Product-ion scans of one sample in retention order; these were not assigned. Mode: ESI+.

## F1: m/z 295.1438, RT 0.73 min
mass/charge	Relative intensity
85.029	2
86.096	5
88.039	3
97.030	1
125.053	1
126.055	2
127.037	3
128.107	2
132.102	6
138.054	7
144.062	2
144.101	3
145.102	1
152.103	1
160.061	1
161.070	4
164.114	2
168.066	2
168.102	1
169.073	1
186.077	3
194.119	1
210.113	2
212.128	7
213.131	2
220.090	1
230.139	20
231.141	4
248.149	8
249.149	2
258.133	16
259.136	2
276.144	100
277.147	15
278.160	2

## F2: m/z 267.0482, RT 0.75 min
mass/charge	Relative intensity
84.082	2
87.048	2
98.988	2
103.038	3
110.036	3
111.030	11
117.059	3
119.040	2
135.030	2
136.027	3
137.045	50
147.989	6
152.057	100
153.057	7
183.032	4
184.119	2
189.013	4
191.021	3
195.069	2
199.101	3
201.136	5
202.143	4
202.870	2
220.147	4
221.101	3
223.023	2
228.126	2
244.904	2
245.105	2
247.139	5
248.136	2
267.051	21

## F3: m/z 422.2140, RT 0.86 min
mass/charge	Relative intensity
128.108	8
134.061	9
135.078	9
147.074	30
148.077	8
192.073	12
194.117	11
194.948	8
196.132	10
201.091	11
204.100	8
214.134	10
221.092	10
226.126	12
230.136	26
231.139	11
241.084	11
244.139	16
248.149	18
269.284	11
289.940	9
321.145	9
324.165	10
338.172	100
339.166	26
342.104	11
350.172	12
360.154	10
368.190	45
386.187	60
387.190	15
395.111	9
404.201	73
405.204	13
410.384	10
422.214	61

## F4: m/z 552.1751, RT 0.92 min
mass/charge	Relative intensity
87.977	6
133.045	8
137.041	7
152.057	100
153.040	8
162.052	5
173.037	5
174.045	11
199.098	8
199.984	4
229.124	5
261.974	5
264.105	4
267.977	6
268.053	8
268.108	6
272.118	4
282.033	6
284.097	25
285.104	5
290.907	7
298.975	6
341.052	5
369.118	10
390.689	9
393.201	6
413.097	6
432.077	7
434.099	6
458.059	7
464.230	5
466.063	6
494.515	6
512.135	6

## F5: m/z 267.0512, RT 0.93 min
mass/charge	Relative intensity
83.037	1
99.043	1
110.038	1
111.030	5
117.053	5
130.083	2
135.026	3
137.046	100
138.040	2
140.074	2
141.101	2
147.996	1
150.055	2
151.165	1
152.056	64
153.042	2
153.060	4
155.085	2
166.001	2
176.011	2
191.076	1
195.176	1
197.135	1
218.110	1
231.036	2
236.028	1
237.037	4
243.023	2
248.900	1
250.070	1
257.045	1
267.052	37

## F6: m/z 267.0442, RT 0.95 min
mass/charge	Relative intensity
111.028	2
115.038	2
117.056	3
119.035	7
133.823	2
135.031	6
137.045	72
147.997	4
152.057	100
153.040	6
153.059	9
154.026	2
191.110	4
200.013	2
208.038	2
223.105	2
231.860	2
232.997	2
237.024	2
247.108	2
248.122	2
251.195	2

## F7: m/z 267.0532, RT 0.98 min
mass/charge	Relative intensity
81.036	3
99.043	8
100.070	3
111.029	4
117.057	10
120.079	5
128.985	3
135.030	8
137.047	13
147.992	6
150.020	2
150.055	2
151.964	4
152.056	100
153.061	4
154.152	2
160.990	2
176.012	2
196.083	2
201.130	2
221.105	3
239.090	3
242.886	2
243.996	2
245.951	2
247.876	2
248.013	2
248.047	3
267.053	43

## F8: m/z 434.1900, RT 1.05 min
mass/charge	Relative intensity
137.045	13
138.031	8
140.066	7
147.112	9
154.087	9
169.095	9
183.075	8
196.073	5
201.069	6
205.100	6
210.030	6
210.082	10
219.090	6
222.106	7
233.180	9
235.876	7
242.085	5
254.110	10
261.086	7
267.048	33
267.163	6
268.937	6
270.111	7
278.117	9
299.100	6
323.155	9
337.172	7
337.271	6
352.160	6
376.845	5
382.159	5
392.176	12
403.157	8
432.223	11
432.673	5
434.191	100

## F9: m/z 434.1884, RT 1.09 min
mass/charge	Relative intensity
98.057	8
120.081	19
122.071	10
137.044	13
166.081	7
169.101	7
173.074	8
174.039	8
182.064	9
186.065	7
193.062	10
209.093	10
210.167	8
212.167	7
218.085	7
226.067	8
239.100	9
245.058	8
246.045	9
253.119	7
257.204	9
267.055	20
268.009	10
268.060	13
309.198	9
353.159	8
360.172	9
368.039	7
377.179	8
392.188	15
396.200	8
403.815	13
413.179	7
418.171	7
419.198	8
434.192	100

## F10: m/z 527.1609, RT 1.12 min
mass/charge	Relative intensity
119.086	5
120.082	7
127.084	4
137.041	3
159.028	48
160.034	6
161.033	3
166.081	3
174.009	4
188.078	3
195.000	6
238.053	4
259.098	3
275.073	100
275.126	3
276.076	15
277.131	4
278.036	4
282.183	2
286.139	4
291.095	3
294.157	4
294.955	5
327.033	3
345.123	4
367.170	4
369.145	3
370.094	3
420.110	3
425.216	4
433.853	3
452.148	3
465.140	3
479.145	3
492.042	3
498.263	3

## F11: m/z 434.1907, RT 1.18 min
mass/charge	Relative intensity
110.026	3
123.088	3
140.068	7
146.029	4
151.085	3
152.057	6
159.020	3
166.084	4
172.035	4
177.072	3
178.042	3
195.000	4
221.096	4
237.103	3
238.112	3
267.123	3
270.119	5
278.088	3
279.036	3
291.079	3
306.130	8
308.207	3
318.057	3
323.162	6
329.033	5
358.134	3
361.011	3
387.175	3
395.198	11
396.189	4
397.203	5
414.212	5
416.954	4
431.212	4
432.217	10
434.187	100

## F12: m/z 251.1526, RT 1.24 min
mass/charge	Relative intensity
100.076	5
110.074	12
112.083	7
137.048	22
137.082	5
175.029	5
178.133	9
179.135	4
191.114	5
208.015	6
223.010	6
223.154	6
224.154	10
234.130	7
245.078	8
251.150	100

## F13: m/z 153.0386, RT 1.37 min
mass/charge	Relative intensity
78.997	6
97.100	5
106.993	17
110.034	8
110.071	8
125.001	5
130.983	10
134.046	8
135.946	6
153.038	100

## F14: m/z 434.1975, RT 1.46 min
mass/charge	Relative intensity
98.094	39
121.033	33
127.036	34
127.082	33
127.117	43
139.085	36
140.066	49
148.082	39
159.059	48
188.081	43
200.083	54
200.137	36
219.101	48
236.108	82
239.185	33
254.107	48
258.195	43
265.100	64
269.164	40
272.149	57
289.165	45
317.177	34
322.148	40
347.168	34
348.128	39
360.193	54
392.188	100
395.192	54
396.194	55
397.243	37
398.203	34
414.195	75
418.153	39
419.189	40
431.213	48
432.217	81

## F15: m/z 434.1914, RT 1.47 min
mass/charge	Relative intensity
84.080	7
115.086	7
127.085	8
140.066	17
143.026	5
169.095	6
170.089	8
189.127	6
201.068	7
218.088	5
235.047	6
236.101	7
240.169	5
252.088	7
254.119	15
258.784	6
264.097	7
269.161	5
289.165	6
310.048	6
316.810	5
323.162	7
330.110	7
339.224	5
348.158	9
348.183	8
363.065	5
376.173	6
385.155	5
393.034	6
395.202	16
396.188	16
415.200	7
431.223	5
432.219	16
434.191	100

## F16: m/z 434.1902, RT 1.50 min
mass/charge	Relative intensity
110.071	5
127.085	11
140.066	14
141.068	6
144.027	7
154.056	6
162.063	6
169.095	19
183.110	8
187.075	6
188.082	8
189.128	7
201.071	13
205.094	9
224.166	7
235.061	6
238.154	11
249.021	7
249.119	6
269.161	8
304.121	6
306.131	10
309.104	6
319.124	6
323.149	10
327.045	6
377.169	6
395.180	7
395.207	6
396.195	24
407.198	7
413.193	6
431.216	15
432.165	7
432.216	17
434.192	100

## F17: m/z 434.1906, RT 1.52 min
mass/charge	Relative intensity
140.065	8
152.085	4
159.057	4
160.063	3
162.107	4
165.055	4
169.098	9
178.064	4
182.125	4
189.086	3
189.124	5
201.074	6
218.090	5
232.140	4
237.053	4
245.075	4
254.118	4
255.095	4
257.150	5
260.147	3
278.867	4
284.164	4
289.174	7
323.158	8
347.174	3
350.190	7
392.183	7
395.192	6
395.794	4
396.184	9
413.219	7
414.204	7
416.187	5
431.210	11
432.217	14
434.186	100

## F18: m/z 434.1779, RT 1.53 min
mass/charge	Relative intensity
103.050	14
110.075	13
114.979	15
138.055	13
138.078	17
146.070	18
147.076	13
161.088	15
169.095	25
173.078	24
188.081	30
198.151	12
204.892	13
235.051	22
235.102	17
236.105	29
237.103	13
254.147	22
264.100	38
269.159	14
270.157	19
278.034	13
290.155	16
316.193	15
323.169	30
347.176	22
358.976	14
380.105	14
387.319	16
395.194	27
396.197	100
414.209	19
416.113	15
417.133	21
431.215	40
432.218	49

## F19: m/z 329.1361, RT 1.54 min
mass/charge	Relative intensity
84.080	4
84.960	4
89.064	4
109.030	3
114.102	3
116.073	4
120.079	5
131.050	4
132.080	3
133.088	4
134.097	3
147.040	3
155.042	3
164.102	3
166.087	8
167.094	3
171.973	3
174.993	3
178.085	3
196.058	6
201.060	4
212.028	3
212.103	3
217.091	4
229.016	4
245.039	4
246.108	3
247.024	4
251.045	3
264.129	18
292.118	26
299.055	5
301.070	4
304.082	3
310.129	100
311.125	16

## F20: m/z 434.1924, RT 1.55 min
mass/charge	Relative intensity
83.060	41
84.041	40
128.058	32
129.136	35
140.063	33
160.084	33
169.094	57
173.072	38
173.151	33
190.123	40
215.181	32
218.095	44
219.975	43
230.918	33
232.112	35
236.102	35
246.130	51
254.048	35
270.161	34
293.166	32
296.097	44
307.141	37
308.157	35
322.108	43
323.152	59
349.178	37
352.234	33
378.181	38
392.174	100
395.191	74
396.187	80
411.959	39
414.202	38
418.160	39
431.216	48
432.211	79

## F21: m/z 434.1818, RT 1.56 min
mass/charge	Relative intensity
84.066	20
98.094	20
140.065	17
152.080	16
159.059	34
162.073	19
169.097	82
170.100	16
184.056	19
198.154	20
201.069	21
218.092	26
230.136	38
235.065	28
236.099	18
238.114	24
257.199	41
258.132	43
261.110	22
267.182	20
271.877	19
272.149	32
307.137	17
347.184	36
348.172	51
383.729	16
392.176	27
395.184	18
396.158	24
402.408	35
408.489	28
414.210	86
416.180	30
425.857	18
431.215	26
432.211	100

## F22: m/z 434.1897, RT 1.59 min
mass/charge	Relative intensity
141.101	3
152.080	4
159.059	3
169.095	12
193.046	4
194.091	4
201.067	7
207.019	4
213.956	4
219.074	3
222.167	3
224.087	3
235.182	3
236.102	4
246.090	3
254.091	3
254.118	5
264.120	4
268.092	3
269.161	5
304.108	4
313.206	3
323.154	6
347.165	3
349.177	4
357.124	3
357.232	4
374.167	5
377.181	4
392.184	6
396.185	3
414.203	8
419.188	4
431.216	7
432.214	12
434.191	100

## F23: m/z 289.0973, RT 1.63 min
mass/charge	Relative intensity
89.079	4
91.060	4
99.001	5
125.004	4
126.012	75
127.048	4
128.016	4
130.066	5
132.066	8
138.133	4
143.122	8
144.023	24
155.115	7
171.064	4
173.089	4
179.064	5
188.064	5
199.146	5
201.124	10
204.945	4
213.051	4
216.059	5
222.980	3
242.055	17
243.058	6
248.989	5
261.005	5
263.004	6
269.153	10
269.956	4
271.084	28
272.006	4
272.156	8
279.902	5
287.216	3
289.096	100

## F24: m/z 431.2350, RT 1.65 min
mass/charge	Relative intensity
81.032	11
110.071	27
122.074	15
126.094	13
156.149	21
161.072	14
180.075	17
190.101	11
199.055	11
201.069	21
213.115	13
218.096	13
220.111	12
224.174	12
254.114	16
264.099	16
269.109	17
269.159	48
270.985	15
311.191	14
323.154	24
329.171	12
330.137	14
347.173	36
351.108	13
374.177	15
377.188	18
378.174	15
385.904	12
395.190	100
396.193	44
397.216	11
401.091	12
413.200	87
414.206	21
416.176	18

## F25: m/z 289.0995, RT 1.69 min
mass/charge	Relative intensity
99.003	3
125.000	10
126.012	100
126.995	3
128.007	6
129.022	4
132.062	5
139.053	4
144.022	18
145.060	4
155.015	3
156.024	8
158.038	3
158.096	4
168.032	3
168.990	6
182.079	3
201.121	4
202.029	3
212.866	5
213.035	6
217.053	4
226.058	3
233.074	3
242.053	6
244.132	5
269.147	3
270.055	7
270.101	4
270.155	3
271.039	3
271.087	30
272.158	5
273.168	3
277.095	3
287.194	3

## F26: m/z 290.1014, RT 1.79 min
mass/charge	Relative intensity
87.100	5
88.075	4
114.052	4
118.023	4
125.005	8
126.010	100
127.014	4
130.007	3
131.972	3
135.059	3
138.012	4
140.030	4
143.119	4
144.023	10
175.974	3
180.056	4
181.016	3
196.058	7
201.125	4
202.032	5
204.109	3
214.083	4
217.054	3
235.096	3
242.058	6
261.999	3
267.778	3
270.080	4
270.953	4
271.019	3
271.086	24
271.201	4
272.055	3
272.085	8
272.160	5
273.072	3

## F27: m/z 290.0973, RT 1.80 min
mass/charge	Relative intensity
99.000	8
114.056	3
125.001	10
126.012	100
128.926	5
130.087	3
143.114	5
144.020	6
145.094	5
151.032	4
156.022	2
157.029	5
168.101	3
175.076	4
175.148	3
211.002	6
223.049	3
224.039	3
235.076	4
242.064	25
250.136	3
254.872	3
255.179	3
263.063	5
267.903	4
271.086	33
271.159	3
272.081	2
290.100	15

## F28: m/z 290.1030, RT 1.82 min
mass/charge	Relative intensity
83.988	4
88.075	3
97.035	5
114.056	5
116.032	3
125.005	3
126.012	100
127.019	3
128.006	7
129.106	4
130.066	3
137.007	3
143.012	3
144.019	5
156.023	3
157.030	3
175.021	3
204.021	3
213.045	7
214.051	3
225.045	3
240.039	3
242.056	4
243.061	4
252.958	3
257.048	3
260.133	3
263.171	3
271.000	5
271.047	6
271.087	25
272.083	6
273.073	3
273.161	7
274.108	3
290.102	6

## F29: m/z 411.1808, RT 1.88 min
mass/charge	Relative intensity
115.984	4
133.060	4
136.037	4
147.057	6
170.091	7
175.073	6
175.979	4
180.065	7
185.052	5
194.092	5
210.113	6
215.001	4
221.097	5
229.105	4
235.083	4
249.107	6
249.132	6
250.068	4
271.097	4
277.120	3
284.018	4
296.068	9
319.097	9
321.060	5
321.102	6
323.118	3
325.137	5
343.092	4
355.161	3
372.178	6
373.174	4
386.963	3
393.126	7
393.179	4
395.151	5
411.183	100

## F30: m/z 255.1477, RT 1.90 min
mass/charge	Relative intensity
84.960	14
98.043	10
102.052	5
113.071	10
125.074	4
126.073	6
133.084	5
134.057	3
135.091	5
149.100	4
154.070	8
167.117	9
182.085	6
193.863	4
194.092	6
195.064	4
195.114	80
196.117	13
203.070	6
209.136	5
211.110	9
213.089	6
215.017	6
219.095	5
223.045	4
224.134	6
234.132	7
236.899	5
238.119	100
239.123	22
239.902	3
240.169	4
255.144	18

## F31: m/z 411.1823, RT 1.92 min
mass/charge	Relative intensity
96.043	4
110.072	4
116.068	3
120.053	3
123.053	3
136.112	3
148.074	3
151.034	3
155.155	3
156.074	3
162.076	2
189.079	3
225.081	2
226.093	4
234.099	3
242.105	4
247.123	3
275.956	4
279.148	3
279.274	2
284.049	2
325.100	3
347.172	3
354.084	3
355.184	3
366.134	5
366.211	3
368.187	3
370.091	3
373.156	2
391.184	4
392.075	2
393.119	2
409.133	3
409.207	3
411.183	100

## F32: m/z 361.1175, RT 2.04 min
mass/charge	Relative intensity
99.043	7
116.024	3
117.052	6
126.011	36
127.013	5
131.057	4
132.069	4
132.104	8
134.058	4
144.026	9
152.024	13
164.947	3
170.038	3
170.082	4
173.059	4
178.088	3
198.035	13
199.101	3
201.055	5
202.032	4
227.059	18
245.020	3
245.069	100
246.069	8
247.083	4
247.114	3
256.127	4
265.058	3
284.089	4
305.992	4
309.184	4
312.072	3
324.145	3
325.140	5
359.093	3
361.119	54

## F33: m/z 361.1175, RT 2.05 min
mass/charge	Relative intensity
97.036	3
99.042	6
113.057	3
122.064	3
126.011	75
128.009	7
133.070	3
138.057	5
149.014	3
152.027	12
156.022	3
156.080	3
170.035	4
172.071	3
173.087	4
173.123	3
195.038	4
198.032	9
199.081	4
200.023	3
213.048	3
222.034	6
227.031	4
227.059	16
228.059	3
228.087	4
236.026	3
245.070	100
246.072	18
289.932	3
302.109	3
315.165	3
336.092	3
344.181	4
359.114	5
361.119	62

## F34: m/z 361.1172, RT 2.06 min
mass/charge	Relative intensity
88.039	6
99.043	5
116.069	4
117.057	4
121.025	2
126.012	46
128.009	5
144.022	3
147.075	4
148.040	2
151.047	2
152.030	11
165.036	4
170.039	3
187.114	2
195.031	3
198.032	4
199.002	2
199.116	3
211.075	4
227.060	8
234.123	2
241.115	4
245.070	100
246.071	10
247.080	3
262.079	2
269.110	2
297.140	2
299.105	2
309.178	3
343.144	2
352.666	2
359.102	4
359.143	3
361.116	26

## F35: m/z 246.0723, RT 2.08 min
mass/charge	Relative intensity
88.039	20
125.004	2
126.012	100
127.013	4
128.005	3
198.030	1
227.060	20
228.059	2
229.057	2
229.114	1
246.072	10

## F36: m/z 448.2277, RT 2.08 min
mass/charge	Relative intensity
85.030	10
116.069	31
129.105	10
142.933	12
154.085	10
159.056	12
166.055	10
170.081	40
180.097	11
198.116	34
216.123	100
221.125	20
223.083	10
232.113	13
234.139	20
243.137	10
246.095	10
249.135	15
269.141	21
286.062	10
286.168	12
289.137	10
298.146	12
314.169	11
315.146	23
333.177	10
346.174	10
364.176	39
365.201	17
394.193	23
401.161	12
409.193	23
412.198	14
430.223	32
431.221	21
446.213	29

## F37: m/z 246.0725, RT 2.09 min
mass/charge	Relative intensity
88.039	24
126.011	100
127.014	4
128.007	4
202.025	1
227.059	20
228.060	2
229.055	1
246.071	12

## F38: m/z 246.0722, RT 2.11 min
mass/charge	Relative intensity
88.039	22
99.001	2
125.002	1
126.011	100
127.012	6
128.007	5
130.067	1
141.002	1
195.031	1
212.097	1
227.058	16
228.065	2
246.074	9

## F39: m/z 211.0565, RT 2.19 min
mass/charge	Relative intensity
81.068	6
84.081	7
86.101	7
88.040	6
120.080	7
124.113	5
136.076	12
164.016	4
167.067	6
169.087	4
184.078	6
184.099	4
187.048	6
187.112	6
188.108	5
192.097	8
194.077	5
196.074	7
198.949	3
204.012	4
206.134	7
211.058	100

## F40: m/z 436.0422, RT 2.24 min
mass/charge	Relative intensity
84.044	7
111.045	6
118.076	6
121.950	6
125.002	11
126.011	12
142.958	13
145.060	7
150.004	12
157.095	6
158.095	6
160.139	7
160.974	13
161.081	7
161.972	7
162.053	6
166.057	6
176.086	6
180.071	6
183.034	10
207.112	14
213.045	19
222.148	9
228.101	6
231.045	8
241.031	6
247.026	7
249.085	8
255.132	8
258.093	6
303.089	6
311.104	10
351.140	10
358.141	6
434.184	7
436.040	100

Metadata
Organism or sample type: Homo sapiens
Acquired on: maXis
Study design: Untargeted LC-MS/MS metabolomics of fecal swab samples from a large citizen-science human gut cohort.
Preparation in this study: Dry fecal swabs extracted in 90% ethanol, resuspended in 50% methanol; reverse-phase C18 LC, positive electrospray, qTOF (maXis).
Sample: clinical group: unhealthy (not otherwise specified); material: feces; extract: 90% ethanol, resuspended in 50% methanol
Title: AmericanGut3K dataset
